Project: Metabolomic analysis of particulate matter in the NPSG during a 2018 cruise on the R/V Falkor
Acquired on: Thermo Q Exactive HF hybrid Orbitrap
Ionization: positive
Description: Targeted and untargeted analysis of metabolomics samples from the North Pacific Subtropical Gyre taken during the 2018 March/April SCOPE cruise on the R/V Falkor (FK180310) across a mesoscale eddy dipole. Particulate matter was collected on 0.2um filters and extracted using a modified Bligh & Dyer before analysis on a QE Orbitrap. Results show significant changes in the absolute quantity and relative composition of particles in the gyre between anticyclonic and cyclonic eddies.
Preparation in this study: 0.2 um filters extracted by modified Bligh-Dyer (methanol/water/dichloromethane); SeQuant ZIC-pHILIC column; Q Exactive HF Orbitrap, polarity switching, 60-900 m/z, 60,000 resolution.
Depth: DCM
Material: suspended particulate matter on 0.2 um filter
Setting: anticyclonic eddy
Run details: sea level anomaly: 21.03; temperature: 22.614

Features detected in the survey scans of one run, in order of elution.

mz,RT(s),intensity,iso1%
416.052,635,6.9e4,-
253.180,635,4.9e4,-
310.186,635,4.3e4,-
501.914,635,4.0e4,-
203.092,635,4.0e4,-
179.997,636,4.9e4,-
286.165,636,4.2e4,-
101.028,636,4.1e4,-
190.071,636,3.8e4,-
95.050,637,7.5e4,-
209.154,637,4.8e4,-
279.002,638,4.6e4,-
318.155,638,4.5e4,-
318.112,638,4.4e4,-
498.951,638,4.3e4,-
228.131,638,4.1e4,-
244.191,638,3.9e4,-
314.998,639,1.7e5,-
175.072,639,1.0e5,-
123.007,639,7.9e4,-
231.123,639,4.7e4,-
226.107,639,4.4e4,-
187.144,639,4.1e4,-
192.102,639,3.6e4,-
176.103,640,1.7e5,-
224.128,640,4.2e4,-
335.189,640,3.8e4,-
113.071,641,4.9e4,-
259.118,641,4.7e4,-
159.077,642,1.0e5,-
112.084,642,5.1e4,-
228.160,642,4.5e4,-
376.197,642,3.7e4,-
287.149,642,3.6e4,-
272.186,642,4.3e4,-
149.060,642,3.7e4,-
227.212,642,3.5e4,-
360.202,643,5.3e4,-
311.186,643,4.6e4,-
113.097,643,4.3e4,-
266.106,643,3.7e4,-
227.321,643,3.6e4,-
438.999,643,3.6e4,-
156.983,643,3.4e4,-
139.087,644,3.7e4,-
251.128,645,4.8e4,-
261.134,645,4.6e4,-
226.108,645,4.2e4,-
315.180,645,4.0e4,-
243.017,645,3.5e4,-
211.057,646,2.5e5,-
252.083,646,2.1e5,-
151.112,646,1.0e5,-
259.031,646,5.8e4,-
233.039,646,5.5e4,-
191.107,646,5.3e4,-
346.186,646,4.2e4,-
197.995,646,3.8e4,-
102.055,647,2.1e5,-
336.096,647,6.9e4,-
297.170,647,5.5e4,-
229.067,647,5.0e4,-
218.103,647,4.8e4,-
422.275,647,4.5e4,-
106.038,647,4.1e4,-
398.994,647,3.4e4,-
182.045,648,1.2e5,-
213.054,648,5.1e4,-
176.026,648,4.9e4,-
292.063,649,7.7e4,-
190.957,650,3.7e4,-
127.112,651,4.0e4,-
285.133,651,3.9e4,-
498.951,651,3.7e4,-
313.165,652,4.3e4,-
206.103,652,4.1e4,-
290.269,652,4.0e4,-
275.149,652,3.6e4,-
266.160,652,5.2e4,-
185.154,652,4.8e4,-
434.275,652,4.3e4,-
216.123,652,4.1e4,-
83.050,652,3.6e4,-
172.116,652,3.3e4,-
371.187,655,9.0e4,-
207.102,655,4.4e4,-
398.968,655,3.7e4,-
418.160,656,2.0e5,-
360.150,656,5.3e4,-
115.557,656,5.1e4,-
292.212,656,4.3e4,-
272.186,656,4.1e4,-
279.002,656,3.7e4,-
438.270,656,3.7e4,-
377.146,657,4.2e4,-
337.205,657,3.8e4,-
64.017,658,7.5e4,-
294.155,658,4.1e4,-
410.239,658,3.9e4,-
259.009,658,3.7e4,-
162.076,659,5.7e4,-
184.105,659,4.3e4,-
166.144,660,4.4e4,-
101.028,660,3.7e4,-
143.011,661,4.6e4,-
179.143,662,4.2e4,-
175.112,662,4.2e4,-
134.045,663,2.4e5,-
270.012,663,1.0e5,-
95.050,663,7.9e4,-
272.970,663,3.8e4,-
197.041,664,5.0e4,-
318.155,664,4.3e4,-
366.249,664,4.3e4,-
218.103,664,4.0e4,-
216.123,664,3.8e4,-
112.087,664,3.3e4,-
88.113,665,1.2e5,-
88.040,665,6.5e4,-
140.067,665,4.7e4,-
396.037,665,4.7e4,-
97.040,665,4.1e4,-
260.186,665,3.8e4,-
225.123,665,3.7e4,-
183.035,666,5.2e4,-
454.961,666,4.3e4,-
113.060,667,2.1e5,-
418.244,667,4.3e4,-
106.038,667,3.7e4,-
141.001,667,3.7e4,-
357.191,667,3.6e4,-
411.989,668,1.4e5,-
201.112,668,9.8e4,-
368.098,668,7.8e4,-
170.089,668,6.9e4,-
227.212,668,5.5e4,-
390.212,668,4.4e4,-
315.180,668,4.0e4,-
105.954,668,3.7e4,-
115.059,668,3.7e4,-
318.191,669,1.9e5,-
297.050,669,9.7e4,-
167.071,669,6.3e4,-
274.201,669,5.8e4,-
165.128,669,5.0e4,-
126.035,669,4.5e4,-
232.118,669,4.4e4,-
203.092,669,4.4e4,-
318.112,669,4.3e4,-
438.998,669,4.1e4,-
176.026,669,4.1e4,-
187.144,669,3.8e4,-
99.041,669,3.7e4,-
336.238,669,3.7e4,-
330.191,669,3.5e4,-
382.130,669,3.5e4,-
197.995,669,3.5e4,-
243.017,669,3.4e4,-
299.149,670,4.7e4,-
398.968,670,4.4e4,-
346.186,670,4.2e4,-
392.264,670,4.1e4,-
100.087,671,4.8e4,-
137.056,671,4.5e4,-
183.113,671,3.6e4,-
327.180,671,3.5e4,-
184.073,671,1.6e5,-
83.018,671,6.4e4,-
404.228,671,4.4e4,-
147.117,671,4.4e4,-
90.092,672,7.0e4,-
104.107,672,4.9e4,-
311.186,672,4.5e4,-
119.069,672,4.4e4,-
313.144,672,4.3e4,-
101.028,672,4.1e4,-
114.111,673,5.2e4,-
83.038,673,3.4e4,-
127.112,674,4.7e4,-
149.060,674,3.6e4,-
159.117,674,3.4e4,-
153.074,675,6.8e4,-
397.972,675,6.7e4,-
163.112,675,6.3e4,-
283.283,675,5.7e4,-
229.107,675,5.0e4,-
294.155,675,3.5e4,-
137.060,676,5.4e4,-
313.165,676,4.6e4,-
209.154,676,4.6e4,-
216.086,676,4.5e4,-
136.076,676,3.7e4,-
259.008,676,3.6e4,-
122.689,676,3.4e4,-
207.138,677,4.7e4,-
438.270,677,4.4e4,-
218.103,677,3.4e4,-
330.191,678,4.5e4,-
410.239,678,3.6e4,-
239.985,679,8.8e4,-
